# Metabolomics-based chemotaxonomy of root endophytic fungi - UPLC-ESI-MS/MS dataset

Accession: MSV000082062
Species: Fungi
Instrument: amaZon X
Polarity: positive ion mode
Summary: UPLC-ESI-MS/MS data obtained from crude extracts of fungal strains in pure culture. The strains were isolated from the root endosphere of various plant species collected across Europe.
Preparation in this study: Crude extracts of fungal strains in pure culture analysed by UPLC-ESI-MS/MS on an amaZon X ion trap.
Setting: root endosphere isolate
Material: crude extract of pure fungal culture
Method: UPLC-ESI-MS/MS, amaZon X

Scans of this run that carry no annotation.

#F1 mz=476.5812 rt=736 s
strong (>30%): 254.0995
medium (5-30%): 208.0846 223.0292 255.0710 457.2917 458.3368 459.2463
weak (<5%): 181.0195 406.2355 430.2865

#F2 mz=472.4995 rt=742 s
strong (>30%): 233.0909 250.0995 404.2492
medium (5-30%): 165.0442 182.0578 191.1106 251.0882 405.2599 426.3374
weak (<5%): 427.2935

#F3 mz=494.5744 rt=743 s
strong (>30%): 272.1042 426.2481
medium (5-30%): 319.2067 427.2380
weak (<5%): 203.9860 226.0321 273.2130 395.2361 425.3131 476.2310

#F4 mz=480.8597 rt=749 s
strong (>30%): 240.1126 286.1099 355.1953 412.1897
medium (5-30%): 241.1051 261.2384 287.0909 356.2404 413.1921 462.3153

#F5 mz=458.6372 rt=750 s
strong (>30%): 264.1264 430.3482
medium (5-30%): 165.0463 196.0676 218.1225 265.1324 362.2492 390.2400 391.2444 412.3422

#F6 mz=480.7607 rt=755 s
strong (>30%): 240.0524 286.1490 355.1438 433.1809 435.3567 436.3265 439.0782
medium (5-30%): 334.1340 412.2171 461.2623

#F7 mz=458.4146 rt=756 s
strong (>30%): 264.1248 366.4443 390.2863
medium (5-30%): 212.1847 218.1809 265.0884 412.3537 413.2821 430.3188 439.2912

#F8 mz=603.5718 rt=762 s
strong (>30%): 320.2407 373.2536 393.1728 474.8345 499.7426 559.3060 560.3440 566.1981 568.4277 584.1663

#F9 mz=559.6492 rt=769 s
strong (>30%): 291.1783 349.1722 471.3664 473.9592 515.3186 522.1781 531.0532 540.3688 542.0544 543.0953

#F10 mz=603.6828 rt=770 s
strong (>30%): 365.2443 381.3968 393.1623 462.2836 462.8020 516.1517 557.3433 559.4488 584.3884 585.2355

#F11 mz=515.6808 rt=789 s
strong (>30%): 306.0126 453.4054 471.2345
medium (5-30%): 284.2092 305.1464 395.3347 427.3962 472.5170 488.0534 497.3032

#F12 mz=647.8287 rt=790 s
strong (>30%): 347.0646 385.3853 441.3242 591.4314 611.4697
medium (5-30%): 234.8939 318.9906 386.2881 592.2882 612.4451

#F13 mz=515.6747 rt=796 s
strong (>30%): 395.3121 418.2803 492.5089 492.9630 493.8925 494.5503
medium (5-30%): 435.2327 493.3247 495.8976 496.4917

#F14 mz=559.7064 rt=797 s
strong (>30%): 486.3046 487.3266 540.4114
medium (5-30%): 383.1606 487.1341 522.9938 535.7264 538.1788 541.3309 549.3123

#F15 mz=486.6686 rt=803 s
strong (>30%): 264.1384
medium (5-30%): 165.0254 196.0961 218.1568 265.1060 418.2908 419.2703 440.3812 458.3855
weak (<5%): 468.3604

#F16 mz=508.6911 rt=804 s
strong (>30%): 240.1099 286.0851 440.2371
medium (5-30%): 241.1104 263.1380 287.0907 333.1853 441.2519 490.2896
weak (<5%): 491.3238

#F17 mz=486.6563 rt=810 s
strong (>30%): 264.1169 418.2805
medium (5-30%): 165.0402 196.0593 218.1721 265.1232 419.2523 440.3659 458.3344
weak (<5%): 233.0891

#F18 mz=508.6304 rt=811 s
strong (>30%): 240.0704 286.1075 440.2921
medium (5-30%): 218.0743 241.0480 263.1613 287.1720 441.2023 490.2829 493.3919

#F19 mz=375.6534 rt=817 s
strong (>30%): 249.1337 251.1624
medium (5-30%): 195.1677 209.1225 223.1235 235.1260 250.1373 252.1015 277.1707 305.1580

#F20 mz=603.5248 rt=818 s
strong (>30%): 483.3418 484.3584
medium (5-30%): 485.3234 523.3481 524.3651
weak (<5%): 239.0369 265.0461 499.3867 561.1136 563.1062

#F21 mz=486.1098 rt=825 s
strong (>30%): 264.1429
medium (5-30%): 165.0523 196.1286 218.1157 265.0974 418.2914 419.2987 440.3038 458.3680 468.2696

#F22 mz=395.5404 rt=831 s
strong (>30%): 251.1472 269.1517 293.1964 311.1838 377.2832 378.2915
medium (5-30%): 271.1919 307.2325 312.2003 325.2462

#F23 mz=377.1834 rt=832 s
strong (>30%): 157.0653 159.1073 171.0934 197.0849 249.1396 251.1661 253.1501 293.1903
medium (5-30%): 185.1126 307.1898

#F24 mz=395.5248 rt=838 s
strong (>30%): 269.1987 293.1784 311.1915 377.2798
medium (5-30%): 251.1699 271.2222 307.2025 312.2327 325.2047 378.2657

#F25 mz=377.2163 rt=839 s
strong (>30%): 157.0806 159.1112 171.1139 249.1900 251.1371 253.1419 293.1937
medium (5-30%): 197.1121 199.1837 213.1395

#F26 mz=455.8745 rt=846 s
strong (>30%): 261.0609 262.1240 300.2190 311.1375 335.0649 369.7284 421.2097 436.4580 437.3348 438.2243

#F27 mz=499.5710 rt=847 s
strong (>30%): 255.1661 264.1287 290.2241 427.3271 479.3236 480.3300 482.2666 497.4356
medium (5-30%): 197.0992 413.2966

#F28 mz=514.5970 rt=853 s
strong (>30%): 264.1343
medium (5-30%): 165.0422 196.0813 265.1640 446.2890 447.3235 468.3556
weak (<5%): 233.1015 486.4189 496.3913

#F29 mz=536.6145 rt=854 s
strong (>30%): 240.0887 286.1398
medium (5-30%): 172.0010 241.1324 287.0945 291.1487 304.2365 468.3051 469.3594 519.0109

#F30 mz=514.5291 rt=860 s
strong (>30%): 264.1303 446.3150
medium (5-30%): 165.0681 196.0443 265.1106 447.2758 468.3644 479.3544 486.4681 496.4129

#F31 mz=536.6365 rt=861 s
strong (>30%): 240.1274 286.0888 468.2311 491.2784 519.1106
medium (5-30%): 255.1751 284.3257 490.3097 493.2941 518.3547

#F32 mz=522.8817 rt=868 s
strong (>30%): 270.3148 298.3377 465.3184
medium (5-30%): 255.1649 271.2372 283.1083 297.1011 330.7953 463.3086 504.3982

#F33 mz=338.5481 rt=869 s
strong (>30%): 303.3026 321.2927
medium (5-30%): 111.1185 135.1171 225.0469 238.9744 240.1987 247.1951 254.2731 308.0251

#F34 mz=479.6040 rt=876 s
strong (>30%): 197.0468 458.3042
medium (5-30%): 239.1115 265.1655 331.1430 336.0751 339.1221 458.7887 460.2589 460.8571

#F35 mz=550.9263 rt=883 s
strong (>30%): 298.3337
medium (5-30%): 296.3313 299.3374 344.1740 425.2139 482.2885 491.3325 505.2415 535.3961 535.5697

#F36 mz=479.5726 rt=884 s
strong (>30%): 197.0754 239.0684 265.2675 457.2938 458.3083 458.7934 459.2970 460.2854 461.1515
medium (5-30%): 459.8611

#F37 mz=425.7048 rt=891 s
strong (>30%): 274.0534 282.2728 304.8984 330.1789 334.1780 339.1258 379.1514 380.2152 407.0673 407.3770

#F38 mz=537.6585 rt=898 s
strong (>30%): 255.1187
medium (5-30%): 197.0591 213.0832 256.1887 491.3684 497.2745
weak (<5%): 376.2652 473.2097 518.9244 520.4587

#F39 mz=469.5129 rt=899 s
strong (>30%): 283.1502 329.1712 335.1444 337.1026 339.1484 384.1692 433.3252 434.3874 451.1979
medium (5-30%): 341.1143

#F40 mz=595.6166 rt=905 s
strong (>30%): 255.1410 313.1766
medium (5-30%): 271.1045 314.1498
weak (<5%): 256.1303 272.1262 537.3828

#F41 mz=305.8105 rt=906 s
strong (>30%): 286.1890 288.2003
medium (5-30%): 190.0824 270.2271 287.1697
weak (<5%): 223.0528 245.0683

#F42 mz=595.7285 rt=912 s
strong (>30%): 313.1684
medium (5-30%): 255.1341 271.1304 314.1599
weak (<5%): 184.9596 213.0788 256.2323 272.0903 312.1501 585.6473

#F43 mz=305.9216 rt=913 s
strong (>30%): 286.1920 288.2091
medium (5-30%): 190.0749 270.2465 287.1708
weak (<5%): 164.0626 212.2376 245.0968 289.1110

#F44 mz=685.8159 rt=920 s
strong (>30%): 331.0688 355.1468 515.3358 525.5222 577.3027 603.5217 615.2408 640.2559 681.6439
medium (5-30%): 684.3040

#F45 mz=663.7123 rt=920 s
strong (>30%): 495.2624 551.2915 552.3003 607.2991
medium (5-30%): 496.2737 497.2302 553.3268 608.2952
weak (<5%): 551.9044

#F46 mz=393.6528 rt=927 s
strong (>30%): 268.1123 269.1474
medium (5-30%): 211.1120 249.1125 251.1657 267.1559 270.1910 291.1799 335.2421 375.2157

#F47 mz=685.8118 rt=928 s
strong (>30%): 268.8345 342.9282 355.9906 531.5532 557.4603 585.3684 587.3572 641.2722 641.5890 648.2417

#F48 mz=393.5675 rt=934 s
strong (>30%): 268.1598 269.1811
medium (5-30%): 199.0879 211.1246 251.1017 267.1279 309.1880 335.2421 336.2451 377.2883

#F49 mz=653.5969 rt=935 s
strong (>30%): 313.1867 371.1985
medium (5-30%): 271.1609 329.1949 372.2473 373.1993
weak (<5%): 314.1650 483.2097 498.2645 651.4088

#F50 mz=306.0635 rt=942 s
strong (>30%): 286.2126 288.1905
medium (5-30%): 190.1337 270.2468 287.2180 289.2034

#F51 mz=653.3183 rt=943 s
strong (>30%): 313.1881 371.1905 483.2251
medium (5-30%): 329.1035 485.2665 511.2997 525.2977 527.2125 553.2787 555.2305

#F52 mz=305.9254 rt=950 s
strong (>30%): 286.1985 288.2006
medium (5-30%): 190.1122 270.2386 287.2386
weak (<5%): 223.0318

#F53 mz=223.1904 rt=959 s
strong (>30%): 122.0501 205.0302
medium (5-30%): 119.0101 123.1043 161.1157 164.9925 180.9664 191.0094 203.2441 206.9591

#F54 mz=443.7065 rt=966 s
strong (>30%): 261.0912 315.1496 316.2031 330.1697 369.1935 399.1867 412.8950 425.2964 427.3014 435.7735

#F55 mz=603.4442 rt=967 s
strong (>30%): 265.2079 321.2134 557.3012 561.3159 585.3575
medium (5-30%): 283.2327 433.8011 529.4516 584.4354 601.4907

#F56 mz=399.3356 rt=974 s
strong (>30%): 217.0610 329.1796 339.2547 353.1112 359.2282
medium (5-30%): 204.0643 256.2274 313.1631 338.8039 383.1701

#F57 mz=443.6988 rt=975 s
strong (>30%): 261.1199 315.1266 399.2180 412.8718 425.2110
medium (5-30%): 316.1149 329.2220 397.2204 403.2711 413.7834

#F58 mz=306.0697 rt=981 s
strong (>30%): 286.2261 288.1841
medium (5-30%): 190.0545 270.2154 287.1838 289.1949
weak (<5%): 164.0982 172.1123 245.0039

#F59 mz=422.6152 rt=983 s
strong (>30%): 134.1039 195.0826 336.2495 337.2465
medium (5-30%): 148.1173 274.2287 296.2563 322.2250 350.2322 377.2095

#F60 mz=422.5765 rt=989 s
strong (>30%): 134.1228 336.2615 337.2681
medium (5-30%): 148.1157 195.0852 296.2280 297.2252 322.2617 338.2039 377.2213

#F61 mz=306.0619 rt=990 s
strong (>30%): 286.2007 288.2007
medium (5-30%): 190.1015 270.2203 287.1923 289.1854
weak (<5%): 172.1022 174.1122

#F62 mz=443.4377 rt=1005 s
strong (>30%): 261.1134 271.1287 412.9257 425.3010
medium (5-30%): 344.0950 403.1309 424.9378 426.2202 427.2141 435.2678

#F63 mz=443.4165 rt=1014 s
strong (>30%): 261.0792 315.1922 353.2831 412.8942 425.1693 426.2125
medium (5-30%): 271.0880 361.1587 415.2982 420.8005

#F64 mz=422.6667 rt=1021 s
strong (>30%): 336.2638
medium (5-30%): 134.0900 148.1321 195.0809 322.1809 337.2812 350.2665 351.2639 377.3158
weak (<5%): 364.2705

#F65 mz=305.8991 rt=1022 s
strong (>30%): 286.1923 288.1999
medium (5-30%): 190.1404 270.2249 287.1931
weak (<5%): 109.1464

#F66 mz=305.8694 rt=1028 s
strong (>30%): 286.2086 288.1896
medium (5-30%): 190.0777 270.2046 287.1835
weak (<5%): 164.0535 174.0987 245.0693

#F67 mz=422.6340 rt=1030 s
strong (>30%): 195.1019 336.2302 337.2669 377.1643
medium (5-30%): 133.1153 148.1402 239.0735 322.2787 350.2531 378.1495

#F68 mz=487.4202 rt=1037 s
strong (>30%): 305.1456 445.2236 446.2208
medium (5-30%): 264.1762 265.2680 315.1696 443.2494 444.8377 458.2599 469.2836

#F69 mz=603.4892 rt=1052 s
strong (>30%): 247.2204 265.1931 528.5570 561.3207 562.3165
medium (5-30%): 319.0950 339.3232 529.4810 571.6794 594.5243

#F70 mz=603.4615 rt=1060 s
strong (>30%): 265.2182 571.7626
medium (5-30%): 247.1566 266.1828 321.2014 428.7098 536.6074 561.3014 583.4213 585.5239

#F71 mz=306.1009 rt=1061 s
strong (>30%): 288.2056
medium (5-30%): 190.1219 270.2034 286.1954 287.1743 289.2070
weak (<5%): 164.1154

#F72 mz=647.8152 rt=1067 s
strong (>30%): 385.2263 441.2813 591.3426
medium (5-30%): 235.0444 291.0849 329.1707 347.1526 442.2820 535.2446 592.2767

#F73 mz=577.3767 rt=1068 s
strong (>30%): 211.1331 251.0379 326.1840 461.2658 561.2333 575.3925
medium (5-30%): 221.2600 440.1671 553.1930 565.7628

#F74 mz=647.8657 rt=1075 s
strong (>30%): 385.1933 441.2886 442.2757 591.3754
medium (5-30%): 235.0277 291.0546 329.1436 347.1108 386.2043 592.3418

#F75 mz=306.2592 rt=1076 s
strong (>30%): 288.2053
medium (5-30%): 190.0782 245.0473 270.1562 286.2203 287.1715 289.2855
weak (<5%): 164.0519 223.0023

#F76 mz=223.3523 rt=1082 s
strong (>30%): 181.0650 200.9555 205.1000
medium (5-30%): 122.1260 165.1028 182.9682 198.9581 203.1254 204.2127 204.8454

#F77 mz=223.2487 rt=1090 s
strong (>30%): 164.9758 181.0809 183.0334 200.9227 203.0279 205.0508
medium (5-30%): 121.8995 174.9593 198.8992 203.9503

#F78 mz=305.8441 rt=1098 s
strong (>30%): 280.7923 286.2109 288.2310
medium (5-30%): 190.1123 244.9593 270.1721 275.9470 276.8061 281.7451 282.7865

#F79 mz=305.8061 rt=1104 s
strong (>30%): 280.8064 286.2368 288.1832
medium (5-30%): 190.1062 245.0101 270.2549 275.9595 276.8421 281.8091 287.1693

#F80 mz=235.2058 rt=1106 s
strong (>30%): 151.0986 157.0798 159.1111 175.0732 185.0760 189.0749 191.1232 193.0851 203.0575 216.9726

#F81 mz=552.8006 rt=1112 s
strong (>30%): 361.9034
medium (5-30%): 359.9083 455.2788 490.6985 491.6706 491.9280 492.1690 492.8347 493.3013 522.9220

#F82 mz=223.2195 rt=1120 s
strong (>30%): 122.1070 181.0634 183.1170 200.9206 205.0217
medium (5-30%): 177.0765 198.9232 199.9629 203.0029 206.9949

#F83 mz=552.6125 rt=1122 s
strong (>30%): 361.8681
medium (5-30%): 359.9088 362.8840 489.7042 490.7502 491.3322 491.8108 492.2142 492.7986 523.6498

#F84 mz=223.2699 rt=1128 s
strong (>30%): 175.0530 177.1670 181.0699 205.0105
medium (5-30%): 147.1250 149.0241 178.9978 200.9283 203.0695 203.7716

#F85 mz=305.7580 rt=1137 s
strong (>30%): 280.7843 286.2188 288.2077
medium (5-30%): 190.0795 270.2116 275.9362 276.8879 281.7690 282.7323 287.2482

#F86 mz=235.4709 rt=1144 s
strong (>30%): 147.1183 159.1326 175.0101 189.1106 191.1292 203.0375
medium (5-30%): 119.1134 185.0292 216.8811 217.1609

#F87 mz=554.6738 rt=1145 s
strong (>30%): 362.8781 411.4039 481.4532 492.9221 496.4310 509.7631 511.6156 528.8069 550.1469 551.5604

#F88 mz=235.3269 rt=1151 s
strong (>30%): 131.0652 159.1167 175.1031 184.9654 189.1011 191.1212 217.0443
medium (5-30%): 176.0271 193.0542 206.9926

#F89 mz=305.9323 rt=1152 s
strong (>30%): 280.7791 286.2059 288.2215
medium (5-30%): 190.0787 270.1939 276.8108 281.8174 283.9599 287.2117
weak (<5%): 280.1856

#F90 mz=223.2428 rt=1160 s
strong (>30%): 181.0298 203.9190 205.0345
medium (5-30%): 104.0219 165.0610 172.9906 182.0219 203.0235 204.1684 205.2226

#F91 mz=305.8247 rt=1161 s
strong (>30%): 280.7891 288.2114
medium (5-30%): 190.1082 270.2359 276.8797 281.7425 284.2523 286.1922 287.0947
weak (<5%): 245.0653
